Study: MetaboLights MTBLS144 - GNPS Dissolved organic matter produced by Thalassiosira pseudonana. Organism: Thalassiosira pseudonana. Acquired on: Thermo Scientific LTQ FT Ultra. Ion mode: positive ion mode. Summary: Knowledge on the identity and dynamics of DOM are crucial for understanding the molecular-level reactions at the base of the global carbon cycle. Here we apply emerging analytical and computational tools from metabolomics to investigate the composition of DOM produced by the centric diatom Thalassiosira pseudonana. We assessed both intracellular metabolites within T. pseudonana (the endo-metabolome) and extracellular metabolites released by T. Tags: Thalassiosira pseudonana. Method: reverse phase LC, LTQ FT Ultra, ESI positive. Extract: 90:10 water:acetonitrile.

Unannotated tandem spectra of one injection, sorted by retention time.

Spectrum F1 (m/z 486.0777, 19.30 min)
340.946, 66; 365.123, 136; 398.850, 405; 427.073, 61; 438.919, 81; 439.824, 67; 444.061, 88; 444.755, 1000

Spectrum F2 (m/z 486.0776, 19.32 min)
349.997, 65; 351.330, 61; 365.026, 151; 375.108, 59; 398.780, 205; 427.111, 56; 439.215, 141; 440.218, 60
441.050, 59; 444.661, 1000

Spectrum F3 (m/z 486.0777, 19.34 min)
257.240, 44; 340.992, 43; 347.224, 57; 399.000, 174; 421.174, 49; 439.073, 177; 440.160, 97; 441.060, 64
442.266, 57; 444.702, 1000

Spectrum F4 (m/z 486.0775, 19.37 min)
229.212, 185; 340.853, 275; 351.089, 228; 365.068, 163; 398.791, 551; 403.823, 156; 438.947, 1000; 440.043, 430
445.145, 317; 449.345, 198

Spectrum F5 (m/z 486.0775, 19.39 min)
313.883, 127; 365.262, 126; 398.893, 366; 425.055, 263; 438.996, 1000; 439.934, 307; 441.011, 216; 443.954, 203
444.516, 293; 445.042, 694

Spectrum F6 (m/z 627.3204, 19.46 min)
220.986, 50; 271.109, 46; 277.017, 108; 333.049, 1000; 565.078, 738

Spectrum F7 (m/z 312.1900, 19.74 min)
209.115, 40; 237.068, 1000; 238.107, 139; 255.068, 231

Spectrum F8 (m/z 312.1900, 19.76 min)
237.070, 1000; 238.091, 143; 255.080, 224

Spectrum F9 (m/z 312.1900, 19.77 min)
209.147, 40; 237.104, 1000; 238.034, 121; 255.076, 231

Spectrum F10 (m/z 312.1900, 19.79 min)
237.071, 1000; 238.111, 116; 255.028, 220

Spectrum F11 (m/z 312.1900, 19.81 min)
209.125, 41; 237.071, 1000; 238.057, 133; 255.061, 224

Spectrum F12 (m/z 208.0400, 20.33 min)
133.121, 61; 135.046, 47; 147.168, 133; 151.101, 68; 153.181, 59; 160.978, 223; 165.042, 46; 165.997, 626
166.918, 1000; 178.971, 59

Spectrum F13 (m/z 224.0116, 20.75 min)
149.077, 128; 182.051, 125; 182.886, 1000

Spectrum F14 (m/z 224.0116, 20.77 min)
149.153, 106; 181.972, 114; 182.973, 1000

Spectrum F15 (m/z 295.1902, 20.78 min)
139.183, 51; 161.087, 47; 175.100, 51; 193.116, 76; 195.149, 44; 203.070, 144; 221.103, 1000; 239.106, 433
249.134, 104

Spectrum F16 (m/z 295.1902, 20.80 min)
139.147, 48; 161.100, 53; 175.111, 46; 193.109, 65; 195.145, 43; 203.122, 125; 221.076, 1000; 239.066, 403
249.158, 93

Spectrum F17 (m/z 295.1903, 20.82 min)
139.135, 49; 161.074, 41; 175.068, 41; 193.123, 51; 195.185, 40; 203.065, 114; 221.058, 1000; 239.099, 388
249.138, 92

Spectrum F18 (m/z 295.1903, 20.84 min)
139.081, 52; 161.076, 54; 175.125, 56; 179.078, 40; 193.111, 69; 203.142, 113; 221.103, 1000; 239.045, 437
249.160, 110

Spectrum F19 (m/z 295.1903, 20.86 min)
139.136, 44; 161.078, 50; 175.117, 51; 193.129, 63; 195.155, 40; 203.073, 122; 221.085, 1000; 239.090, 382
249.164, 93

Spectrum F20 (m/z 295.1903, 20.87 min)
139.142, 45; 161.040, 54; 175.109, 51; 193.138, 60; 203.036, 101; 221.090, 1000; 239.080, 374; 249.163, 88

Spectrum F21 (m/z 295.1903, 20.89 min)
139.127, 53; 161.086, 47; 175.100, 45; 193.092, 63; 195.129, 43; 203.141, 121; 221.065, 1000; 239.053, 376
249.170, 87

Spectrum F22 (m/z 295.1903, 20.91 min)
139.100, 44; 161.053, 48; 175.178, 48; 193.043, 67; 203.145, 118; 221.058, 1000; 239.081, 374; 249.140, 87

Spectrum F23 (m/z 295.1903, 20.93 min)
139.179, 52; 161.133, 48; 175.070, 46; 193.117, 64; 195.154, 42; 203.064, 117; 221.071, 1000; 239.071, 396
249.175, 98

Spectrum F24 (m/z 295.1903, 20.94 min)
139.136, 51; 161.104, 49; 175.094, 52; 193.136, 62; 195.127, 42; 203.085, 125; 221.061, 1000; 239.100, 408
249.115, 98

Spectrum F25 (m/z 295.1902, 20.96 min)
139.166, 53; 161.100, 45; 175.080, 53; 193.121, 67; 195.131, 43; 203.055, 125; 221.087, 1000; 239.100, 408
249.119, 100; 267.115, 47

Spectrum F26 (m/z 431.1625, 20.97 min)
185.128, 112; 383.990, 41; 385.124, 71; 389.091, 332; 390.002, 1000; 390.958, 67; 407.930, 85

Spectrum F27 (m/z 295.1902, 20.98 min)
139.126, 52; 161.086, 50; 175.109, 54; 179.090, 41; 193.093, 60; 203.113, 126; 221.100, 1000; 239.045, 415
249.156, 94

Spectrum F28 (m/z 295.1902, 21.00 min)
139.162, 46; 161.127, 48; 175.076, 51; 193.168, 54; 203.087, 120; 221.096, 1000; 239.085, 394; 249.190, 84
267.142, 54

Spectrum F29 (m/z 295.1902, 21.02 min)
139.128, 49; 161.078, 52; 175.083, 55; 193.085, 57; 195.101, 47; 203.094, 128; 221.034, 1000; 239.072, 434
249.063, 97; 267.127, 64

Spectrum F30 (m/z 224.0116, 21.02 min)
149.059, 122; 181.991, 125; 182.902, 1000
